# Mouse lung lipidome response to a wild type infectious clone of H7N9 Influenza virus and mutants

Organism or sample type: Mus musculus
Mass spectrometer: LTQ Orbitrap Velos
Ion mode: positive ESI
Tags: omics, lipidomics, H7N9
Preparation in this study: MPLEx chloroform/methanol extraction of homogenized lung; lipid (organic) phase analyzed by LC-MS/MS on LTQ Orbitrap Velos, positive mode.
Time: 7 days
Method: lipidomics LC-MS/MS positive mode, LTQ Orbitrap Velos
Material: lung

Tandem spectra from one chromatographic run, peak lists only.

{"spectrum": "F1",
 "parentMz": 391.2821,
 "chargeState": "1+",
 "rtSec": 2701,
 "mz_values": [279.103, 148.953, 113.069, 166.949, 261.102, 373.282, 374.271, 279.927, 328.299, 346.195],
 "intensity_values": [100, 98, 37, 19, 18, 10, 1, 1, 1, 1]}

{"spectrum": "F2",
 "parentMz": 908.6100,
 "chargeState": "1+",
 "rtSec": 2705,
 "mz_values": [603.566, 651.648, 257.987, 807.610, 286.993, 890.583, 429.126, 850.670, 649.750, 431.110, 261.997, 723.771, 604.365, 863.652, 341.051, 648.564, 430.103, 891.740, 821.469, 647.694, 787.618, 354.868],
 "intensity_values": [100, 19, 10, 9, 5, 4, 4, 4, 4, 3, 3, 3, 3, 2, 2, 2, 2, 2, 2, 2, 2, 2]}

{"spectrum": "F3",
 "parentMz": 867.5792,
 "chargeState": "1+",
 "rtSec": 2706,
 "mz_values": [604.597, 682.635, 849.746, 623.614, 808.607, 603.629, 793.717, 607.725, 823.714, 769.673, 683.478, 504.568, 184.109, 697.704, 651.684, 749.559, 593.633, 338.346, 632.769, 570.433, 491.461, 809.657],
 "intensity_values": [100, 79, 29, 18, 17, 17, 16, 13, 11, 10, 10, 9, 8, 7, 7, 7, 7, 6, 6, 6, 6, 6]}

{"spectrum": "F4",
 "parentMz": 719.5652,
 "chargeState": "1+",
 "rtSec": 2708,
 "mz_values": [184.025, 702.672, 184.991, 657.608],
 "intensity_values": [100, 22, 17, 1]}

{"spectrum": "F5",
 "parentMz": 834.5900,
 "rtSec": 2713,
 "mz_values": [649.553, 747.554, 184.026, 752.649, 577.542, 627.624, 816.614, 207.993, 736.664, 258.055, 185.094, 185.977, 357.162, 733.551, 355.101, 650.582, 648.636, 817.651, 693.660, 356.047, 667.760, 735.219],
 "intensity_values": [100, 22, 19, 10, 9, 8, 7, 7, 6, 5, 4, 4, 3, 3, 3, 3, 2, 2, 2, 2, 2, 1]}

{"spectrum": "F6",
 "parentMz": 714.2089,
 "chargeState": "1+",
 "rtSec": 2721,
 "mz_values": [146.981, 184.072, 531.434, 509.452, 155.009, 655.424, 573.483, 355.070, 95.085, 211.034, 117.146, 109.012, 421.177, 540.408, 601.246],
 "intensity_values": [100, 73, 62, 42, 24, 17, 13, 11, 10, 9, 6, 6, 6, 6, 5]}

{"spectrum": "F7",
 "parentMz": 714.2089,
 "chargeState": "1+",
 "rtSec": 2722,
 "mz_values": [655.444, 371.042, 355.039, 573.602, 531.475, 669.187, 696.547, 654.556, 184.034, 656.383, 695.850, 373.045, 616.642, 577.569, 265.224, 578.646, 447.192, 650.725, 267.058, 653.619, 339.107, 670.666],
 "intensity_values": [100, 56, 40, 18, 11, 8, 6, 6, 5, 4, 4, 3, 3, 2, 2, 2, 2, 2, 2, 2, 2, 2]}

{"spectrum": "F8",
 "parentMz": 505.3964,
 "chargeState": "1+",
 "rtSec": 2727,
 "mz_values": [487.513, 460.380, 488.372, 283.022, 496.966, 469.449, 442.329, 447.362, 461.304, 195.070, 459.497, 151.044, 153.072, 341.406, 431.325, 155.037, 342.421, 446.114, 290.799, 207.052, 424.262, 406.366],
 "intensity_values": [100, 50, 19, 15, 15, 13, 13, 10, 9, 9, 8, 7, 7, 7, 7, 7, 6, 6, 5, 5, 5, 5]}

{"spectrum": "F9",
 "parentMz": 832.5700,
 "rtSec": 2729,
 "mz_values": [183.986, 184.993, 647.564, 355.031, 745.553, 185.967, 814.782, 503.238, 281.063, 429.048, 747.552, 813.734, 772.437, 773.619],
 "intensity_values": [100, 20, 10, 8, 5, 5, 3, 2, 2, 1, 1, 1, 1, 1]}

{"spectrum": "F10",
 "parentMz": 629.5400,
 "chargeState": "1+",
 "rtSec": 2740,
 "mz_values": [342.314, 341.313, 343.317, 270.317, 269.229, 611.631, 344.366, 271.304, 203.135, 340.294, 345.351, 397.415, 204.216, 612.649, 396.407, 267.310, 395.371, 175.124, 171.113, 566.497],
 "intensity_values": [100, 57, 56, 6, 4, 4, 4, 3, 2, 2, 2, 2, 2, 2, 2, 1, 1, 1, 1, 1]}

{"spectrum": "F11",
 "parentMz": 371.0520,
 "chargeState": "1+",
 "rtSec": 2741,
 "mz_values": [328.960, 355.044, 259.119, 353.094, 194.956, 129.011, 294.991, 241.063, 147.019, 311.002, 268.994, 325.211, 354.433, 313.174, 352.371, 203.057, 252.904, 329.826, 268.252, 237.107, 286.932, 161.020],
 "intensity_values": [100, 51, 33, 29, 24, 11, 11, 10, 9, 9, 4, 4, 4, 3, 3, 3, 2, 2, 2, 2, 2, 2]}

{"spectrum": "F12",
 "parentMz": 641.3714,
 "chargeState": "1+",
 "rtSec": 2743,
 "mz_values": [194.953, 623.588, 578.535, 622.896, 624.590, 596.545, 283.314, 518.525, 577.457, 595.806, 606.632, 583.554, 456.432, 447.304, 581.730, 539.543, 355.374, 495.503, 337.219, 357.140, 517.321, 284.214],
 "intensity_values": [100, 24, 20, 17, 13, 10, 8, 8, 8, 7, 6, 6, 6, 6, 6, 5, 5, 5, 5, 4, 4, 4]}

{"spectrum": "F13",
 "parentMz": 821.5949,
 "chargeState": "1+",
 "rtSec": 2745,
 "mz_values": [577.564, 649.568, 604.588, 650.521, 603.629, 627.659, 194.950, 578.499, 803.615, 776.666, 667.556, 775.832],
 "intensity_values": [100, 77, 35, 7, 5, 5, 4, 3, 2, 1, 1, 1]}

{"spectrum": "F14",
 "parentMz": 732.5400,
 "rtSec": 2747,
 "mz_values": [183.970, 184.968, 185.984],
 "intensity_values": [100, 29, 10]}

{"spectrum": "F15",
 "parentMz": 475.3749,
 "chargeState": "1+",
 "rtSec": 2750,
 "mz_values": [289.067, 317.230, 303.146, 141.077, 99.118, 155.036, 169.008, 307.171, 335.194, 321.145, 113.084, 85.091, 457.440, 419.295, 148.956, 83.063, 412.317, 97.129, 167.005, 301.899, 415.448, 401.242],
 "intensity_values": [100, 88, 72, 71, 46, 42, 39, 38, 29, 29, 27, 26, 19, 17, 14, 10, 6, 5, 4, 4, 3, 3]}

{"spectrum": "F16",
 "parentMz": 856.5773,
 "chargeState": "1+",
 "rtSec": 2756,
 "mz_values": [769.534, 183.998, 671.549, 838.665, 811.531, 570.238, 628.641, 770.449, 552.350, 577.636, 526.337, 612.676, 796.522, 797.520, 798.635],
 "intensity_values": [100, 92, 37, 6, 3, 3, 2, 2, 2, 2, 2, 2, 2, 1, 1]}

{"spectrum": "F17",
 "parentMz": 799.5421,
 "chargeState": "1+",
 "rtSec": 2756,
 "mz_values": [195.002, 184.072, 222.012, 605.538, 341.304, 196.004, 627.519, 197.005, 120.966, 287.233, 269.224, 185.077, 343.259, 95.086, 339.285, 176.991, 645.677, 324.124, 468.445, 481.350, 649.445, 357.279],
 "intensity_values": [100, 95, 25, 19, 17, 12, 11, 10, 10, 6, 6, 5, 5, 5, 4, 3, 3, 3, 3, 3, 3, 3]}

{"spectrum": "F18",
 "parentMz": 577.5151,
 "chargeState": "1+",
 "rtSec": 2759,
 "mz_values": [577.511, 265.195, 239.156, 247.199, 503.484, 321.215, 237.210, 313.183, 559.559, 341.339, 151.034, 137.048, 135.013, 149.073, 560.476, 123.074, 163.142, 165.171, 267.270, 221.129, 521.589, 519.349],
 "intensity_values": [100, 44, 20, 9, 9, 7, 5, 4, 4, 4, 4, 3, 3, 3, 3, 3, 2, 2, 2, 2, 2, 1]}

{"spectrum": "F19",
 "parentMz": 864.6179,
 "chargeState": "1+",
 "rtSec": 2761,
 "mz_values": [846.750, 679.716, 806.699, 779.647, 522.669, 521.623, 184.018, 540.590, 539.742, 846.000, 805.597, 568.461, 777.606, 804.690, 832.606, 847.650, 678.679, 808.603, 520.568, 801.451, 681.626, 753.455],
 "intensity_values": [100, 93, 26, 22, 22, 12, 9, 9, 7, 7, 7, 7, 7, 7, 6, 6, 5, 4, 4, 4, 3, 3]}

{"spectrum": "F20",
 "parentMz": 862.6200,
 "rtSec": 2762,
 "mz_values": [844.683, 520.551, 677.625, 538.500, 803.622, 845.543, 775.688, 682.603, 700.663, 802.630, 502.495, 521.547],
 "intensity_values": [100, 35, 17, 8, 5, 4, 3, 3, 2, 2, 2, 1]}

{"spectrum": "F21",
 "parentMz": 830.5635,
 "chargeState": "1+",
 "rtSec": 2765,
 "mz_values": [183.984, 770.509, 771.515, 646.525, 645.553, 812.717, 446.258, 769.524, 647.501, 385.223, 729.679, 811.788, 586.613, 526.361, 520.461, 544.419, 562.341, 743.575, 550.450],
 "intensity_values": [100, 62, 23, 12, 7, 6, 6, 5, 4, 3, 2, 2, 1, 1, 1, 1, 1, 1, 1]}

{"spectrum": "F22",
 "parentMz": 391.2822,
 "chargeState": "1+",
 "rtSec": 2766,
 "mz_values": [279.086, 148.969, 113.054, 261.061, 166.934, 373.280, 260.225, 328.084, 279.897, 346.215, 233.046, 374.263],
 "intensity_values": [100, 92, 35, 22, 20, 8, 4, 2, 2, 1, 1, 1]}

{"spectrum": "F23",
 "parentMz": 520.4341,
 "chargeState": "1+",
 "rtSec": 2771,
 "mz_values": [475.350, 502.497, 264.231, 476.018, 503.454, 282.202, 490.548],
 "intensity_values": [100, 13, 11, 3, 2, 1, 1]}

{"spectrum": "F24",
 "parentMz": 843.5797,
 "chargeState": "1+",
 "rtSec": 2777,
 "mz_values": [184.072, 193.035, 185.076, 198.973, 186.075, 221.065, 545.135, 323.190, 708.862, 759.176, 695.128, 290.338, 106.084, 422.769, 125.841, 460.242, 291.032, 127.965, 436.536, 202.971, 97.098, 167.106],
 "intensity_values": [100, 22, 21, 14, 10, 10, 7, 6, 6, 6, 6, 6, 6, 6, 6, 5, 5, 5, 5, 5, 5, 5]}

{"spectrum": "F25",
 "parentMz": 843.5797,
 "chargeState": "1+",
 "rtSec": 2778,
 "mz_values": [658.649, 825.632, 583.625, 184.111, 651.679, 811.666, 785.407, 783.593, 769.599, 657.571, 826.571, 656.692, 221.084, 660.492, 745.632, 703.067, 827.848, 719.598, 756.587, 518.449, 603.267, 581.616],
 "intensity_values": [100, 55, 31, 23, 20, 15, 15, 14, 10, 10, 9, 8, 8, 8, 8, 8, 7, 7, 7, 7, 7, 7]}

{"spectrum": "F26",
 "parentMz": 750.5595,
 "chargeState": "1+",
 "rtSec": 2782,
 "mz_values": [184.020, 732.593, 609.552, 498.356, 497.374, 496.422, 184.843, 691.458, 392.420, 687.606, 610.385, 565.627, 733.481, 479.509, 647.573, 362.260, 567.548, 705.514, 359.349, 512.416],
 "intensity_values": [100, 72, 55, 8, 8, 6, 3, 3, 3, 2, 2, 2, 2, 2, 1, 1, 1, 1, 1, 1]}

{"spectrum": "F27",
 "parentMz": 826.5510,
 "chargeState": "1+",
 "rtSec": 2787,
 "mz_values": [627.563, 808.604, 641.589, 184.012, 767.520, 768.672, 654.552, 809.738, 739.622, 766.530, 725.584, 628.199, 685.712, 714.702, 524.494, 728.658, 642.442, 745.639, 741.636, 643.486, 341.386, 784.575],
 "intensity_values": [100, 76, 44, 38, 30, 10, 9, 9, 8, 7, 5, 5, 3, 3, 3, 3, 3, 3, 2, 2, 2, 2]}

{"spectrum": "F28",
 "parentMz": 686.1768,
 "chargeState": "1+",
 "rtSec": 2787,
 "mz_values": [299.060, 225.042, 281.050, 355.068, 285.008, 223.062, 359.027, 341.016, 149.044, 184.072, 266.997, 361.024, 221.083, 343.016, 207.031, 429.087, 167.055, 209.010, 227.022, 360.028, 342.017, 239.094],
 "intensity_values": [100, 79, 73, 73, 69, 66, 39, 22, 20, 19, 11, 10, 9, 9, 7, 6, 5, 5, 5, 4, 3, 3]}

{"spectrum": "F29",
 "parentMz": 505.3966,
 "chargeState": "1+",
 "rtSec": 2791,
 "mz_values": [487.520, 460.366, 488.319, 447.377, 469.554, 459.509, 497.370, 405.464, 424.263, 442.304, 193.244, 282.063, 391.377, 372.931, 445.535, 387.392, 489.036, 283.224, 281.173, 225.171, 486.729, 431.347],
 "intensity_values": [100, 42, 34, 20, 13, 11, 11, 9, 9, 7, 7, 7, 7, 7, 7, 6, 6, 6, 5, 5, 5, 5]}

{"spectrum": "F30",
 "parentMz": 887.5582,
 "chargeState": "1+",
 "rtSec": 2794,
 "mz_values": [627.578, 802.582, 869.684, 702.691, 829.687, 341.268, 343.295, 269.235, 628.627, 469.437, 603.324, 583.349, 828.579, 827.683, 643.553, 855.623, 602.101, 789.833, 287.209, 625.539],
 "intensity_values": [100, 14, 13, 8, 6, 5, 5, 3, 2, 2, 2, 2, 1, 1, 1, 1, 1, 1, 1, 1]}
